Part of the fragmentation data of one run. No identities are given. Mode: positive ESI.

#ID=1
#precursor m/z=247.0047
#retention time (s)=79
Peak m/z	RelativeIntensity
90.9038	27
97.0085	11
108.9120	10
119.0876	6
125.0011	18
125.9732	6
126.9264	8
140.9965	32
142.9775	4
143.0124	48
143.9831	24
147.1013	5
153.8931	32
159.0079	100
168.9177	37
168.9917	47
170.8599	6
171.9035	38
171.9773	4
173.9010	6
185.0052	5
186.9272	75
187.0023	66
189.9140	8

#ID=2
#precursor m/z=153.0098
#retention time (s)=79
Peak m/z	RelativeIntensity
70.9388	5
78.9960	35
79.0201	10
88.9903	8
90.9970	5
93.9791	7
97.0073	100
100.0076	6
100.9451	4
101.0167	13
102.0210	7
104.9591	11
104.9929	9
108.9907	17
109.0148	7
110.0206	19
111.0257	4
118.0145	4
120.9389	4
120.9894	10
123.0080	36
123.9759	7
124.9874	8
126.9294	5
135.0312	9
135.9328	5
139.0005	8
140.9805	14
141.0157	27
141.9860	11
142.9944	8
150.9543	7

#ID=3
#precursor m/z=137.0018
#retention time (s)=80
Peak m/z	RelativeIntensity
77.9885	15
78.9947	8
86.0032	41
86.9929	100
87.9042	5
87.9968	25
89.9996	9
90.9407	5
95.0094	72
95.9977	87
97.0015	16
98.9851	5
102.9508	10
104.0142	83
105.0029	5
108.0120	12
116.0042	14

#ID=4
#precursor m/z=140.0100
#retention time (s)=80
Peak m/z	RelativeIntensity
76.9631	10
78.9632	38
78.9971	39
79.0210	10
80.0235	13
80.9884	32
88.9936	13
97.0072	100
98.9552	13
99.0007	26
104.9551	9
108.9897	10
111.0098	12
111.0954	8
113.0197	10
119.0162	10
122.9699	8
122.9933	12
124.9530	12
125.9717	13
132.0001	21

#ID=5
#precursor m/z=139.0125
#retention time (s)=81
Peak m/z	RelativeIntensity
78.9962	45
79.0189	14
88.9662	5
94.9752	6
97.0075	100
101.0057	6
101.9894	4
104.9592	5
106.9715	8
108.9922	6
109.0125	4
117.0046	4
120.9888	9
122.9691	17

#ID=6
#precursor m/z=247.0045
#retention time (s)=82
Peak m/z	RelativeIntensity
90.9007	9
125.0029	22
126.9203	6
132.9342	4
135.9217	8
140.9964	8
143.0126	43
143.9840	21
153.8918	24
159.0066	100
160.0080	7
168.9166	24
168.9922	10
171.9035	36
186.9282	56
187.0023	70
187.9319	4
189.9160	15

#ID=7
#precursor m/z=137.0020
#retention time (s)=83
Peak m/z	RelativeIntensity
71.9482	5
76.9965	13
77.9834	13
79.0112	5
80.0124	5
86.0040	34
86.9923	100
87.9322	5
95.0092	67
95.9995	46
97.0061	12
100.9830	6
104.0148	49
105.0035	12
105.8842	5
107.9916	9
116.0053	20
118.9964	7

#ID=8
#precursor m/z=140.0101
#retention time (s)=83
Peak m/z	RelativeIntensity
70.9798	46
76.9654	45
88.9917	55
97.0079	96
98.0139	22
99.0054	100
103.9774	29
109.9910	23
110.0087	100
117.0125	58
122.9837	33
124.9627	58
125.9727	74
126.9667	40
127.9687	77

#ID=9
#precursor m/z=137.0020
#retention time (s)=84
Peak m/z	RelativeIntensity
73.9794	5
77.9741	7
77.9867	14
78.9955	9
86.0029	14
86.9923	56
87.9894	5
92.0150	4
94.0340	5
94.9373	5
95.0089	100
95.9988	69
97.0032	16
97.9932	4
104.0136	49
107.9919	5
108.0077	7
109.0039	4
116.0046	14
125.0097	8

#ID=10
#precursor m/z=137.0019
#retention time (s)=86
Peak m/z	RelativeIntensity
70.9797	4
76.8715	5
77.9881	6
78.9856	8
86.0046	32
86.9932	44
87.9984	4
95.0091	100
95.9993	37
97.0041	8
99.9903	4
103.9840	4
104.0140	41
105.0042	7
116.0074	6
125.0101	6

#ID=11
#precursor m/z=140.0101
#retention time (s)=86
Peak m/z	RelativeIntensity
78.9964	89
80.9925	19
88.9943	18
97.0054	63
99.0022	100
99.0787	12
101.9939	22
102.9926	18
108.9995	22
110.0095	23
118.0467	14
119.0147	17
123.9753	9
124.9652	22
125.9768	20
126.9823	11
129.9623	7
131.9943	35

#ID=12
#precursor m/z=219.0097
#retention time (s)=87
Peak m/z	RelativeIntensity
78.9862	5
79.0169	10
96.9819	5
97.0053	6
98.9830	8
99.0024	10
108.9577	7
117.0124	5
119.9366	8
120.9814	8
121.9984	7
122.9855	11
125.9713	6
134.9559	23
140.0120	8
140.9933	37
143.0157	6
143.9839	34
144.9741	12
145.9766	6
150.0043	7
152.9678	11
153.9294	10
157.0346	10
158.9544	8
159.0065	100
159.9545	4
168.9576	7
178.9461	5
196.9500	4
219.0096	23

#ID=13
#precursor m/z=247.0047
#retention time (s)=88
Peak m/z	RelativeIntensity
90.9028	14
97.0086	5
125.0008	16
125.9756	4
140.9953	32
143.0127	51
143.9833	31
153.8950	28
158.9751	6
159.0070	100
168.9160	27
168.9913	23
171.9062	29
185.0033	4
186.9297	50
187.0013	55
189.9146	8
204.9414	10

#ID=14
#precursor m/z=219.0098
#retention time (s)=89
Peak m/z	RelativeIntensity
78.9963	10
90.9521	7
91.0510	5
97.0057	13
99.0050	17
119.9300	5
122.9859	8
125.9746	10
134.9585	13
140.9388	4
140.9946	28
142.9717	6
143.9855	49
152.9725	16
158.9529	6
159.0074	100
160.0152	6
161.0076	11
162.0006	12
168.9481	7
177.0164	6
196.9591	4
207.9934	4
219.0125	7

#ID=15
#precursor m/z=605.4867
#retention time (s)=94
Peak m/z	RelativeIntensity
95.0100	5
122.9459	7
123.9900	8
137.9218	10
138.9491	12
150.9523	12
152.9454	43
155.9344	6
168.0689	6
168.9595	10
170.9585	93
171.9573	7
173.9460	13
188.9650	14
247.8930	5
248.0219	5
261.7480	5
268.9279	6
370.8640	5
433.9395	5
443.9084	5
451.9506	7
453.9564	6
489.5066	8
537.5034	8
544.9864	8
545.4868	100
545.9918	20
546.4902	6
565.9816	9
566.4892	8
567.5129	7
574.4936	6
575.4924	29
575.9965	7
576.4930	11

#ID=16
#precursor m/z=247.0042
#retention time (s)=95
Peak m/z	RelativeIntensity
90.9034	24
97.0082	7
108.9033	5
123.0011	8
125.0029	27
128.9576	5
139.0000	6
140.9985	27
143.0129	45
143.9854	41
153.8913	34
157.0100	5
159.0067	100
168.9171	25
168.9930	22
171.9035	37
186.9301	64
187.0031	81
188.0028	6
188.9143	4
189.9120	24
190.9018	4

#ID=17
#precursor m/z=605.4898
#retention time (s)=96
Peak m/z	RelativeIntensity
123.9914	5
142.9290	6
150.9518	6
152.9470	47
155.9315	15
168.9628	15
170.9559	74
171.9595	11
172.9642	5
188.9724	13
212.9413	5
247.9297	9
263.9547	5
265.7477	4
321.9290	11
339.9417	10
371.1480	7
419.8042	7
431.9398	5
453.9455	8
489.4882	4
536.4764	8
536.9958	11
545.4915	100
545.9860	12
546.4807	14
557.0052	4
563.9698	4
567.4803	4
575.4889	23
577.4881	4

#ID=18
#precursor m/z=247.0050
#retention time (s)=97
Peak m/z	RelativeIntensity
87.9971	4
90.9044	16
98.9950	4
108.9150	9
124.0901	5
125.0007	44
125.9725	15
126.9221	7
127.9872	6
140.9974	30
143.0129	33
143.9828	50
153.8939	40
157.0085	6
159.0069	100
161.0270	6
168.9162	35
168.9931	25
171.8744	4
171.9037	42
186.9296	79
187.0011	81
188.0018	6
189.9165	9
200.0032	5
204.9382	9

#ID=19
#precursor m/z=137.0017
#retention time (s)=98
Peak m/z	RelativeIntensity
76.9973	5
77.9849	18
78.0546	4
78.9925	15
80.0505	4
86.0027	45
86.9912	63
87.9229	5
91.9736	9
94.0396	5
95.0095	100
95.0415	9
95.9972	63
99.0097	10
104.0130	61
105.0075	15
107.9443	4
107.9893	9
108.9521	7
116.0053	37
125.0080	10
126.9669	6

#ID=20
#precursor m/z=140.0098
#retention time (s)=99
Peak m/z	RelativeIntensity
76.9617	14
77.0176	19
78.9590	16
78.9953	11
88.9911	14
90.9437	18
96.9816	21
97.0087	100
98.0110	16
98.9756	19
99.0035	26
101.9903	22
104.9629	25
106.9549	17
107.1091	14
110.0060	15
118.9979	15
122.9599	15
124.9677	64
125.0068	28
125.9709	8
127.9880	8

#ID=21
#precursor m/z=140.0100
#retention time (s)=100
Peak m/z	RelativeIntensity
78.9798	11
78.9963	20
79.0215	16
80.9887	20
87.9901	22
97.0060	100
99.0030	52
100.9994	19
101.9940	30
106.9613	21
107.9592	10
108.9714	27
110.0123	13
116.9648	22
117.0106	26
119.0154	9
122.9623	7
123.9779	25
124.9646	42
126.9820	13

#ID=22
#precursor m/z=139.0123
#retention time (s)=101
Peak m/z	RelativeIntensity
77.9860	4
78.9965	48
79.0194	7
86.0034	11
86.9899	7
88.9928	16
90.9845	5
95.0093	20
96.0020	16
97.0079	100
101.0119	7
102.0830	4
104.0145	6
107.9444	5
108.9941	5
116.0054	4
116.9894	6
117.0158	5
122.9697	5

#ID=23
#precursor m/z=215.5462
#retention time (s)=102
Peak m/z	RelativeIntensity
76.9980	12
79.0526	13
86.0035	25
95.0085	100
95.9962	6
98.9744	47
103.9934	5
104.0136	39
105.0376	10
106.0648	41
107.0689	6
107.9934	6
109.9899	5
110.9724	9
116.0079	17
116.9859	12
118.0004	7
118.0304	7
118.9906	8
125.0111	14
133.0565	5
134.0609	59
134.9812	10
137.0011	5
141.9841	5
142.9986	5
146.0084	20
146.9966	5
153.0010	6
155.0474	5
158.9948	5
177.0083	12
190.0209	14
195.0039	6
199.0255	5
208.0263	18

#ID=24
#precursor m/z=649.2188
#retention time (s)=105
Peak m/z	RelativeIntensity
327.0924	15
336.1069	100
337.1109	16

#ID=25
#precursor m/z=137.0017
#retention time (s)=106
Peak m/z	RelativeIntensity
77.9713	7
77.9865	21
80.0089	22
82.9823	8
86.0027	20
86.9793	7
86.9932	40
87.9287	20
87.9950	8
88.9911	9
94.0445	12
95.0079	100
95.0646	5
95.9990	95
97.0037	7
102.9022	9
102.9572	9
104.0110	57
105.0115	13
109.9874	7
116.0072	30
116.9992	7
120.9799	5
121.0298	6

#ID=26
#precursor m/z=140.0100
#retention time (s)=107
Peak m/z	RelativeIntensity
86.0118	9
88.9906	9
92.9858	15
97.0071	100
99.0024	93
102.0053	12
106.0106	13
106.9541	7
110.0093	8
111.0409	11
117.0127	17
119.0135	45
122.9733	23
124.9588	16
125.9713	16

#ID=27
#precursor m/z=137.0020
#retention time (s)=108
Peak m/z	RelativeIntensity
72.9485	5
72.9902	5
74.9714	9
77.9872	16
78.9495	5
78.9893	8
81.0129	5
86.0021	22
86.0323	6
86.9715	6
86.9922	68
87.1221	10
87.9286	10
87.9518	5
89.9995	4
95.0091	100
95.9993	77
97.0036	7
102.9506	4
104.0129	54
116.0029	10
116.9943	4
122.0326	5
125.0096	9

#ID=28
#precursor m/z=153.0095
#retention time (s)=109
Peak m/z	RelativeIntensity
72.8854	8
74.9294	8
78.9969	45
79.0192	17
84.0040	6
88.9526	6
88.9926	13
90.9481	9
90.9762	7
97.0080	100
98.9431	7
99.9333	6
101.0147	39
104.9623	8
104.9930	15
108.0811	6
108.9575	6
108.9900	22
109.1491	5
110.0158	5
114.9938	12
118.0165	23
118.9838	8
120.9901	11
123.0132	7
124.9819	10
132.0137	11
137.0183	5
139.0022	22
140.9759	21
141.0150	19
141.9898	22
142.9985	16
143.9638	4
148.9831	4
150.9551	6

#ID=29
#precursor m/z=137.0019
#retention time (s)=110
Peak m/z	RelativeIntensity
77.9243	5
77.9821	17
78.0091	5
86.0044	59
86.9933	100
90.0925	7
90.9817	4
95.0100	89
95.9982	79
97.0085	7
98.9851	5
102.9502	9
104.0122	27
109.9866	8
116.0064	36
120.9650	12
125.0087	10

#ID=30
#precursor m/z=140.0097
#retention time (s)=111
Peak m/z	RelativeIntensity
78.9958	51
81.0224	20
97.0078	100
99.0030	84
101.9905	30
105.9692	13
108.9977	12
124.9651	29

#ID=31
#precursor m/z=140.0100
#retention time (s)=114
Peak m/z	RelativeIntensity
76.9646	14
78.9953	58
80.9918	13
95.0331	18
97.0065	100
98.0037	19
99.0049	34
111.0079	15
116.9726	11
119.0146	62
120.0210	10
122.9832	11
124.9665	33
125.9728	10
126.9720	17

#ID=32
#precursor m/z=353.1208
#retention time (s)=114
Peak m/z	RelativeIntensity
116.9932	7
130.0752	4
134.9544	8
141.9847	5
151.0755	8
157.1212	4
160.0853	4
176.9135	5
178.0895	4
190.0865	4
190.1267	4
191.0678	5
196.9899	4
197.0934	4
205.1030	5
206.0882	7
213.8964	4
227.0621	6
232.9484	6
233.0064	4
235.0535	5
245.1118	5
279.1170	4
289.9976	6
292.1633	4
293.0172	10
295.1474	4
298.1399	4
299.0336	4
300.1423	4
308.1317	4
311.1821	4
312.1620	12
341.0024	7
342.1039	4
353.1204	100

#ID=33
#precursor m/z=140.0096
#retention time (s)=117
Peak m/z	RelativeIntensity
76.9644	19
78.9976	49
80.0256	12
80.9944	33
88.9913	8
96.9684	12
97.0090	100
99.0030	63
101.9994	8
108.9707	7
109.9764	21
115.0182	19
117.0126	23
118.0155	26
119.0176	13
122.9728	12
123.9653	8
124.9585	17
125.9704	8
126.9809	14
131.9971	14

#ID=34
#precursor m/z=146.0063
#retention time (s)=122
Peak m/z	RelativeIntensity
70.9548	25
71.9233	9
86.0040	12
86.9902	4
88.9158	5
90.9506	41
95.0095	100
96.0003	43
100.9426	11
102.9537	7
104.0132	36
108.9581	19
109.9896	9
116.0016	11
116.8920	9
116.9819	21
118.9238	5
120.9440	9
120.9658	9
121.8954	6
125.9859	10
134.9190	47
136.9017	7
136.9295	9
138.9365	5

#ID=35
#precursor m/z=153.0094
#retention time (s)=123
Peak m/z	RelativeIntensity
76.9635	6
78.9965	58
88.9927	9
89.9724	4
90.9474	5
92.0116	6
92.8655	6
92.9523	4
93.9781	6
97.0067	100
100.0070	5
100.9954	5
101.0149	28
104.9729	5
104.9962	20
105.9663	6
107.9827	6
108.9903	21
109.0101	10
110.0189	41
114.0058	13
118.0175	38
120.9903	5
122.9083	6
122.9689	10
123.0116	18
123.9803	5
134.9171	4
138.9987	11
140.9823	39
141.0184	57
141.9869	21
143.9847	4
150.9671	6

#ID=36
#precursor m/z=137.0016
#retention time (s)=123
Peak m/z	RelativeIntensity
76.9987	6
77.9865	31
86.0037	34
86.9920	100
87.9279	6
88.0022	9
95.0097	78
95.9984	52
96.9998	7
104.0150	43
106.0070	4
116.0078	11

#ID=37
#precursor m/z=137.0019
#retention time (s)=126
Peak m/z	RelativeIntensity
76.9960	5
77.9859	17
86.0029	21
86.9930	69
87.9281	5
95.0085	98
95.9990	100
99.0064	6
102.9538	10
104.0138	47
109.9871	5
118.9370	5
125.0106	6

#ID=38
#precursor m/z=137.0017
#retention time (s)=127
Peak m/z	RelativeIntensity
76.9962	6
77.9878	19
81.0857	4
85.0732	5
86.0026	31
86.9927	65
87.9930	5
95.0080	100
95.9672	4
95.9988	77
99.0013	8
104.0140	45
105.0148	12
108.9975	5
116.0051	16
129.0029	4

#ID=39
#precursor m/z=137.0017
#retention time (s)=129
Peak m/z	RelativeIntensity
76.9982	9
77.9865	35
85.9998	18
86.9934	69
88.0004	9
95.0092	85
95.9988	100
97.0045	17
99.0083	7
104.0138	27
116.0061	14
116.9961	8
125.0119	5

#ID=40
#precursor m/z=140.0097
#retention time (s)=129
Peak m/z	RelativeIntensity
78.9955	49
80.9925	42
87.9972	12
88.9846	11
88.9974	14
93.9774	15
95.0088	7
97.0083	91
99.0026	100
105.9588	9
106.0152	13
109.9728	12
110.9918	12
116.9978	9
117.0161	8
122.9683	13
124.9641	47
125.0067	15
127.9489	24
134.9573	10

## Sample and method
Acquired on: Maxis II HD Bruker q-TOF
Sample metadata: run type: standard
Dataset: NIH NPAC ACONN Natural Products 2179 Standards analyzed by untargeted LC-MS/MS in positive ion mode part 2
